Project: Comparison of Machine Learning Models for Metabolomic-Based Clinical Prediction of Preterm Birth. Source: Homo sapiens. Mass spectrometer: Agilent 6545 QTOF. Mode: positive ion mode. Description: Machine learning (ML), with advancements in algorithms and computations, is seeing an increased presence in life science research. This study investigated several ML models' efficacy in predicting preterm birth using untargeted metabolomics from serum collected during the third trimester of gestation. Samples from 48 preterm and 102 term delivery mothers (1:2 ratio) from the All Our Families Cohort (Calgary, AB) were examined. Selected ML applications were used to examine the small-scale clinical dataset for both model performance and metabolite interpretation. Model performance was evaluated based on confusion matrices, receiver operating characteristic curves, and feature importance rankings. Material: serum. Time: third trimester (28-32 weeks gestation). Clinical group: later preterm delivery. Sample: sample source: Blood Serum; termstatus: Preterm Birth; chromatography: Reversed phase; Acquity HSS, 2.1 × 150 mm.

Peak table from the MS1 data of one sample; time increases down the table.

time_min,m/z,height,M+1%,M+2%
4.89,372.224,1.1e3,-,-
4.89,195.118,1.0e3,-,-
4.89,997.579,9.8e2,-,-
4.89,315.137,7.0e2,-,-
4.89,951.551,6.1e2,-,-
4.90,256.049,1.0e3,-,-
4.90,537.249,7.8e2,-,-
4.90,181.084,4.0e3,23,-
4.90,317.156,1.8e3,-,-
4.90,899.533,1.2e3,-,-
4.90,360.174,7.1e2,-,-
4.91,539.305,2.6e3,22,-
4.91,543.313,6.2e2,-,-
4.92,239.125,3.2e3,14,-
4.92,594.343,1.5e3,-,-
4.92,627.318,1.1e3,34,-
4.92,325.155,8.3e2,-,-
4.92,256.226,7.4e2,-,-
4.92,920.538,6.7e2,-,-
4.92,251.069,6.4e2,-,-
4.92,948.550,6.3e2,-,-
4.92,483.288,1.2e3,-,-
4.92,703.412,1.0e3,53,-
4.92,572.359,8.1e2,-,-
4.92,227.088,6.7e2,-,-
4.92,517.327,6.4e2,-,-
4.92,749.447,6.1e2,75,-
4.93,182.190,2.8e3,-,-
4.93,268.151,1.3e3,-,-
4.93,900.530,7.9e2,-,-
4.93,865.005,6.2e2,85,-
4.93,199.094,2.6e3,-,-
4.93,971.371,9.4e2,47,-
4.93,297.093,7.5e2,-,-
4.94,243.120,4.6e3,-,-
4.94,435.218,3.0e3,16,-
4.94,327.140,1.2e3,-,-
4.94,217.154,1.0e3,-,-
4.94,329.185,1.2e3,32,-
4.94,337.699,9.9e2,35,-
